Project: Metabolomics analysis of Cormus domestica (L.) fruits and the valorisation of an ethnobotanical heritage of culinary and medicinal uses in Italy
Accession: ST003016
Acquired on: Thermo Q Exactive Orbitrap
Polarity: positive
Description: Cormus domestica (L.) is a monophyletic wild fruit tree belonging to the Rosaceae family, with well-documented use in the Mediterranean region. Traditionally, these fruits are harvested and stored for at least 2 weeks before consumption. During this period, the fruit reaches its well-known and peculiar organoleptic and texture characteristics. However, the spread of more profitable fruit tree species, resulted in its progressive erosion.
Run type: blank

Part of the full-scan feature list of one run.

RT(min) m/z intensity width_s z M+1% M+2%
9.76 318.264 1.7e6 2 - - -
9.76 228.232 1.2e6 4 - - -
9.76 302.232 1.1e6 2 - - -
9.76 139.112 1.1e6 3 - - -
9.76 255.193 6.7e5 3 - - -
9.76 121.101 6.5e5 3 - - -
9.76 338.232 5.9e5 4 - - -
9.76 334.258 4.7e5 2 - - -
9.76 130.965 3.7e5 3 - - -
9.76 227.086 2.8e5 2 - - -
9.76 268.082 7.5e5 2 - - -
9.76 450.378 4.6e5 2 - - -
9.76 455.334 3.7e5 3 - - -
9.77 342.222 9.9e5 3 - - -
9.77 114.961 3.5e5 2 - - -
9.77 100.958 3.2e5 164 - - -
9.77 327.214 2.9e5 1 - - -
9.77 356.238 2.8e5 1 - - -
9.77 247.226 1.5e6 2 - - -
9.77 206.166 9.1e5 3 - - -
9.77 264.253 9.1e5 2 - - -
9.77 243.135 7.7e5 3 - - -
9.77 165.091 5.7e5 3 - - -
9.77 221.154 4.0e5 3 - - -
9.77 272.907 3.7e5 121 - - -
9.77 292.284 3.6e5 1 - - -
9.77 191.143 3.4e5 2 - - -
9.77 261.146 3.0e5 2 - - -
9.77 309.241 2.9e5 2 - - -
9.77 236.113 2.8e5 7 - - -
9.77 171.023 2.6e5 2 - - -
9.78 349.234 1.6e6 6 1 21 -
9.78 107.070 1.2e6 3 - - -
9.78 224.056 1.1e6 3 - - -
9.78 228.148 3.4e5 2 - - -
9.78 89.060 3.3e5 25 - - -
9.78 113.071 2.9e5 44 - - -
9.78 281.267 2.8e5 4 - - -
9.78 123.044 2.7e5 21 - - -
9.78 151.075 2.7e5 15 - - -
9.78 245.050 2.6e5 44 - - -
9.78 141.958 1.1e6 2 - - -
9.78 326.378 9.9e5 3 1 26 -
9.78 317.208 6.3e5 5 - - -
9.78 169.086 3.0e5 12 - - -
9.79 316.248 7.7e5 2 - - -
9.80 287.221 1.9e6 3 1 18 -
9.80 332.279 1.2e6 3 - - -
9.80 371.240 4.6e5 3 - - -
9.80 325.177 7.6e5 2 - - -
9.80 377.190 4.6e5 2 - - -
9.80 167.049 2.8e5 6 - - -
9.81 371.174 3.6e5 2 - - -
9.81 141.958 1.2e6 4 - - -
9.81 391.106 5.3e5 2 - - -
9.82 393.261 1.3e6 4 1 21 -
9.82 175.096 4.9e5 4 - - -
9.82 225.182 3.7e5 2 - - -
9.82 291.253 3.6e5 2 - - -
9.82 308.279 2.7e5 1 - - -
9.82 143.070 7.5e5 4 - - -
9.82 161.081 5.9e5 3 - - -
9.82 303.147 2.6e5 5 - - -
9.83 315.156 2.3e6 2 1 16 -
9.83 293.174 5.9e5 3 - - -
9.84 136.000 3.1e5 52 - - -
9.84 335.279 2.9e5 2 - - -
9.84 357.261 1.6e6 3 1 18 -
9.84 311.126 1.4e6 5 - - -
9.85 177.980 2.2e6 32 - - -
9.85 149.007 5.8e5 12 - - -
9.85 352.305 2.7e5 2 - - -
9.85 177.977 2.9e5 3 - - -
9.86 401.287 1.2e6 2 - - -
9.86 427.303 8.8e5 5 1 22 -
9.86 347.219 6.3e5 4 - - -
9.86 202.970 4.1e5 150 - - -
9.86 165.988 3.1e5 7 - - -
9.86 421.255 3.0e5 2 - - -
9.86 281.267 2.9e5 3 - - -
9.86 325.236 2.7e5 4 - - -
9.86 269.208 2.1e6 2 1 18 -
9.86 297.204 6.5e5 2 - - -
9.86 149.018 4.4e5 5 - - -
9.87 149.023 1.9e6 8 - - -
9.87 395.276 1.3e6 3 1 21 -
9.87 445.313 6.2e5 2 - - -
9.87 247.227 3.7e5 2 - - -
9.87 116.990 3.3e5 2 - - -
9.87 266.248 2.8e5 2 - - -
9.87 226.159 1.2e6 2 1 22 -
9.87 330.336 3.6e5 2 - - -
9.87 84.044 3.2e5 52 - - -
9.87 313.214 3.0e5 20 - - -
9.88 489.339 4.3e5 3 - - -
9.88 298.347 1.7e6 2 1 22 -
9.88 441.188 7.1e5 3 - - -
9.88 323.198 6.8e5 3 - - -
9.88 301.216 4.9e5 3 - - -
9.88 329.159 4.1e5 2 - - -
9.88 448.290 3.5e5 2 - - -
9.88 462.306 2.7e5 2 - - -
9.89 827.439 4.0e5 2 - - -
9.89 609.339 7.8e5 2 1 38 -
9.89 301.162 2.9e5 2 - - -
9.89 253.104 2.7e5 26 - - -
9.90 141.958 1.1e6 4 - - -
9.90 271.169 3.4e5 2 - - -
9.90 293.151 5.9e5 2 - - -
9.90 153.091 3.1e5 46 - - -
9.91 357.261 8.1e5 3 - - -
9.91 351.193 3.5e5 2 - - -
9.91 345.203 3.3e5 5 - - -
9.92 371.326 2.1e6 3 1 20 -
9.92 93.054 1.1e6 281 - - -
9.92 391.106 3.9e5 2 - - -
9.92 270.315 3.7e5 2 - - -
9.92 130.965 3.0e5 2 - - -
9.92 329.210 2.7e5 1 - - -
9.92 152.008 2.5e5 25 - - -
9.92 313.273 6.2e5 3 - - -
9.94 445.313 3.9e5 3 - - -
9.94 130.964 3.3e5 5 - - -
9.94 165.988 2.5e5 4 - - -
9.94 489.339 3.4e5 2 - - -
9.95 411.271 5.4e5 4 - - -
9.97 315.229 4.6e5 2 - - -
9.97 355.368 2.7e5 2 - - -
9.97 267.230 3.1e5 12 - - -
9.97 341.229 2.8e5 2 - - -
9.98 297.204 4.5e5 2 - - -
9.98 162.991 1.6e6 30 - - -
9.98 141.958 1.2e6 5 - - -
9.98 357.347 4.5e5 3 - - -
9.99 591.271 1.1e6 5 1 44 -
9.99 267.193 3.7e5 6 - - -
9.99 274.159 3.0e5 2 - - -
9.99 397.292 2.9e5 2 - - -
10.00 320.256 1.6e6 2 1 17 -
10.01 373.162 1.7e6 4 1 22 -
10.01 351.250 1.1e6 19 1 21 -
10.01 249.182 9.6e5 3 - - -
10.01 351.180 4.3e5 4 - - -
10.01 130.965 2.8e5 4 - - -
10.02 725.366 3.3e5 2 - - -
10.02 319.224 8.9e5 4 - - -
10.02 372.347 5.0e5 2 - - -
10.02 149.018 4.6e5 5 - - -
10.04 283.224 1.1e6 4 - - -
10.04 149.006 5.3e5 95 - - -
10.04 149.007 5.2e5 4 - - -
10.04 130.965 2.8e5 5 - - -
10.05 250.214 4.8e5 2 - - -
10.05 371.276 3.2e5 5 - - -
10.05 152.046 2.6e5 13 - - -
10.06 415.303 2.7e5 5 - - -
10.06 329.172 2.5e5 7 - - -
10.08 307.224 1.8e6 4 1 18 -
10.08 149.023 1.6e6 10 - - -
10.08 428.373 4.5e5 3 - - -
10.08 301.214 4.4e5 2 - - -
10.08 331.284 2.9e5 2 - - -
10.09 285.242 5.9e5 9 - - -
10.09 307.188 2.6e5 1 - - -
10.10 141.958 1.1e6 4 - - -
10.10 269.209 8.2e5 3 - - -
10.10 367.281 7.0e5 2 - - -
10.10 527.391 6.0e5 2 - - -
10.10 355.152 4.9e5 4 - - -
10.10 311.219 4.9e5 3 - - -
10.11 116.981 4.1e5 9 - - -
10.11 149.018 5.1e5 9 - - -
10.11 333.276 4.4e5 3 - - -
10.12 116.990 3.6e5 5 - - -
10.12 299.258 4.3e5 4 - - -
10.12 409.256 2.9e5 15 - - -
10.13 321.240 1.5e6 4 1 19 -
10.13 395.276 1.4e6 3 1 26 -
10.13 172.988 6.6e5 170 - - -
10.13 149.006 5.8e5 5 - - -
10.15 141.091 3.9e5 4 - - -
10.15 159.157 2.6e5 22 - - -
10.17 149.006 6.4e5 8 - - -
10.17 485.112 4.1e5 3 - - -
10.17 309.276 3.7e5 3 - - -
10.17 309.241 9.5e5 7 - - -
10.17 365.193 8.3e5 2 - - -
10.17 313.213 2.6e5 5 - - -
10.18 327.251 7.6e5 3 - - -
10.19 379.245 1.0e6 4 1 24 -
10.19 371.276 6.7e5 3 - - -
10.19 427.245 7.7e5 2 - - -
10.19 235.205 7.0e5 4 - - -
10.19 363.250 5.4e5 8 - - -
10.19 415.302 4.9e5 3 - - -
10.19 459.329 3.9e5 3 - - -
10.19 407.276 3.6e5 3 - - -
10.19 130.964 2.9e5 5 - - -
10.20 283.263 2.2e6 3 1 18 -
10.20 149.023 1.3e6 2 - - -
10.20 141.958 1.0e6 5 - - -
10.20 135.080 4.8e5 3 - - -
10.20 119.085 4.1e5 5 - - -
10.20 345.238 4.0e5 2 - - -
10.20 503.355 3.0e5 2 - - -
10.21 739.381 4.6e5 2 - - -
10.21 265.252 3.2e5 12 - - -
10.21 358.368 6.3e5 3 - - -
10.21 281.209 2.8e5 5 - - -
10.22 307.260 1.5e6 3 1 18 -
10.22 285.279 4.9e5 3 - - -
10.22 375.250 4.7e5 4 - - -
10.22 399.178 4.6e5 4 - - -
10.23 371.162 5.9e5 12 - - -
10.23 141.090 3.7e5 4 - - -
10.23 429.261 3.3e5 2 - - -
10.23 357.146 2.6e5 4 - - -
10.23 278.970 2.6e5 5 - - -
10.23 293.247 6.1e5 4 - - -
10.23 419.276 3.1e5 3 - - -
10.23 130.965 3.0e5 6 - - -
10.24 153.052 2.6e5 82 - - -
10.24 149.023 1.3e6 2 - - -
10.24 367.282 3.2e5 2 - - -
10.24 399.271 2.6e5 3 - - -
10.25 337.235 1.9e6 3 1 18 -
10.25 307.203 5.9e5 3 - - -
10.25 315.253 5.4e5 2 - - -
10.25 149.007 5.4e5 4 - - -
10.25 298.347 5.3e5 3 - - -
10.25 149.006 5.7e5 14 - - -
10.25 285.221 3.7e5 3 - - -
10.26 384.193 1.8e6 2 1 26 -
10.26 250.086 4.9e5 2 - - -
10.26 284.331 3.4e5 3 - - -
10.26 271.227 3.0e5 4 - - -
10.27 309.276 5.0e5 4 - - -
10.27 381.297 3.1e5 2 - - -
10.27 293.208 6.7e5 3 - - -
10.28 343.284 1.0e6 3 - - -
10.28 360.310 3.6e5 3 - - -
10.28 533.200 3.0e5 4 - - -
10.28 336.310 5.6e5 4 - - -
10.28 259.205 5.6e5 2 - - -
10.28 263.198 5.6e5 4 - - -
10.28 116.981 4.6e5 12 - - -
10.28 427.246 4.4e5 2 - - -
10.28 270.315 3.5e5 2 - - -
10.28 319.284 3.0e5 4 - - -
10.29 380.337 1.6e6 4 1 23 -
10.29 257.190 1.1e6 4 1 28 -
10.29 433.154 2.7e5 1 - - -
10.29 363.310 8.9e5 5 - - -
10.29 443.204 6.0e5 4 - - -
10.29 407.336 5.8e5 4 - - -
10.30 424.363 1.9e6 4 1 25 -
10.30 451.362 5.4e5 4 - - -
10.30 239.149 3.9e5 7 - - -
10.30 207.002 3.3e5 84 - - -
10.30 311.198 3.0e5 3 - - -
10.30 371.277 2.8e5 2 - - -
10.30 132.102 2.6e5 3 - - -
10.30 408.368 2.6e5 3 - - -
10.30 297.279 2.6e5 13 - - -
10.31 605.423 2.1e6 5 1 32 -
10.31 649.449 1.4e6 5 - - -
10.31 430.389 1.0e6 3 1 29 -
10.31 562.400 9.0e5 5 - - -
10.31 380.246 4.5e5 5 - - -
10.32 141.091 3.7e5 4 - - -
10.32 495.389 2.8e5 4 - - -
10.32 153.127 2.6e5 13 - - -
10.32 512.415 2.2e6 5 1 34 -
10.32 600.468 1.2e6 4 1 29 -
10.32 323.219 8.8e5 5 - - -
10.32 644.494 6.9e5 5 1 42 -
10.32 688.520 4.3e5 4 - - -
10.32 284.286 2.9e5 6 - - -
10.33 149.023 1.6e6 7 - - -
10.33 556.441 1.5e6 4 1 34 -
10.33 487.231 5.7e5 4 - - -
10.33 130.964 2.8e5 4 - - -
10.34 402.258 3.9e5 4 - - -
10.34 781.527 2.6e5 3 - - -
10.34 146.060 2.5e5 8 - - -
10.34 693.475 1.0e6 4 1 39 -
10.34 737.501 4.4e5 4 - - -
10.34 152.046 2.9e5 14 - - -
10.35 650.452 5.3e5 5 - - -
10.35 399.781 2.6e5 2 - - -
10.35 141.958 1.0e6 4 - - -
10.35 130.965 2.9e5 8 - - -
10.36 329.245 6.9e5 2 - - -
10.36 292.198 2.5e5 2 - - -
10.36 277.214 9.2e5 3 - - -
10.36 349.213 4.6e5 8 - - -
10.37 113.071 2.6e5 7 - - -
10.37 325.235 1.3e6 2 - - -
10.37 427.245 5.1e5 2 - - -
10.37 531.257 4.4e5 5 - - -
10.37 356.315 4.0e5 8 - - -
10.37 599.448 3.8e5 2 - - -
10.37 116.990 3.6e5 3 - - -
10.38 433.153 3.7e5 3 - - -
10.38 178.910 2.6e5 22 - - -
10.38 274.906 2.6e5 8 - - -
10.38 425.287 1.4e6 2 1 26 -
10.38 399.358 7.6e5 2 - - -
10.38 409.292 3.0e5 5 - - -
10.38 237.221 2.5e5 33 - - -
10.39 421.340 1.2e6 2 1 30 -
10.39 371.219 1.2e6 2 - - -
10.39 575.283 5.2e5 4 - - -
10.39 345.300 5.0e5 5 - - -
10.39 327.289 4.7e5 3 - - -
10.39 309.276 3.4e5 2 - - -
10.40 141.958 9.9e5 2 - - -
10.40 374.302 5.1e5 4 - - -
10.41 273.206 2.5e5 2 - - -
10.41 275.258 1.7e6 3 1 15 -
10.41 295.263 1.5e6 7 1 18 -
10.41 439.266 1.1e6 2 1 25 -
10.41 619.309 4.9e5 4 - - -
10.41 292.284 4.9e5 2 - - -
10.41 193.083 3.0e5 41 - - -
10.41 241.029 2.9e5 3 - - -
10.41 181.029 2.6e5 3 - - -
10.42 263.237 4.0e5 10 - - -
10.42 332.279 4.0e5 2 - - -
10.42 319.224 2.8e5 9 - - -
10.42 319.284 6.1e5 2 - - -
10.42 351.229 5.3e5 3 - - -
10.42 336.310 4.7e5 2 - - -
10.42 363.310 3.3e5 2 - - -
10.42 600.467 3.0e5 2 - - -
10.42 284.286 2.8e5 3 - - -
10.43 141.958 1.1e6 2 - - -
10.43 430.321 7.9e5 3 - - -
10.43 380.337 5.5e5 2 - - -
10.43 116.982 4.5e5 14 - - -
10.43 429.262 3.7e5 2 - - -
10.43 291.229 3.4e5 10 - - -
10.43 267.156 2.8e5 6 - - -
10.44 162.991 1.3e6 4 - - -
10.44 307.226 1.1e6 4 - - -
10.44 663.335 3.3e5 3 - - -
10.44 218.919 2.7e5 6 - - -
10.44 361.234 1.9e6 3 1 25 -
10.44 149.023 1.5e6 11 - - -
10.44 379.281 3.4e5 7 - - -
10.45 335.221 8.7e5 3 - - -
10.45 309.240 7.4e5 3 - - -
10.45 399.211 6.3e5 2 - - -
10.45 377.229 3.3e5 2 - - -
10.45 547.215 3.0e5 4 - - -
10.45 267.229 9.1e5 5 - - -
10.45 149.007 7.6e5 12 - - -
10.45 111.044 2.8e5 5 - - -
10.46 360.310 5.2e5 2 - - -
10.46 353.208 4.2e5 3 - - -
10.46 295.224 4.2e5 2 - - -
10.46 309.276 3.4e5 13 - - -
10.48 302.245 1.6e6 3 1 19 -
10.48 447.356 4.5e5 2 - - -
10.48 141.050 2.8e5 31 - - -
10.48 141.958 1.1e6 2 - - -
10.48 327.229 3.0e5 3 - - -
10.48 267.120 2.5e5 3 - - -
10.49 162.991 1.2e6 2 - - -
10.49 559.131 4.8e5 2 - - -
10.49 270.279 1.2e6 2 - - -
10.49 409.266 7.2e5 5 - - -
10.49 281.267 3.6e5 5 - - -
10.49 159.016 3.1e5 51 - - -
10.49 167.067 2.8e5 17 - - -
10.49 135.992 2.8e5 11 - - -
10.50 292.261 1.3e6 2 - - -
10.50 428.801 4.1e5 4 - - -
10.50 350.326 1.9e6 3 1 21 -
10.50 377.326 1.7e6 4 1 28 -
10.50 151.096 1.3e6 4 - - -
10.50 702.536 8.1e5 5 1 37 -
10.50 387.253 7.5e5 5 - - -
10.50 333.299 4.4e5 5 - - -
10.50 746.562 4.3e5 5 - - -
10.50 169.122 3.0e5 16 - - -
10.50 89.059 2.8e5 6 - - -
10.50 291.229 2.6e5 2 - - -
10.51 614.483 1.9e6 5 1 33 -
10.51 277.214 1.3e6 2 - - -
10.51 707.491 1.2e6 5 - - -
10.51 658.509 1.1e6 5 1 39 -
10.51 422.383 9.2e5 3 - - -
10.51 195.122 9.1e5 5 - - -
10.51 751.517 6.7e5 5 - - -
10.51 378.357 6.3e5 4 - - -
10.51 413.286 4.9e5 6 - - -
10.51 239.149 4.3e5 6 - - -
10.51 406.789 4.0e5 4 - - -
10.51 466.410 3.8e5 2 - - -
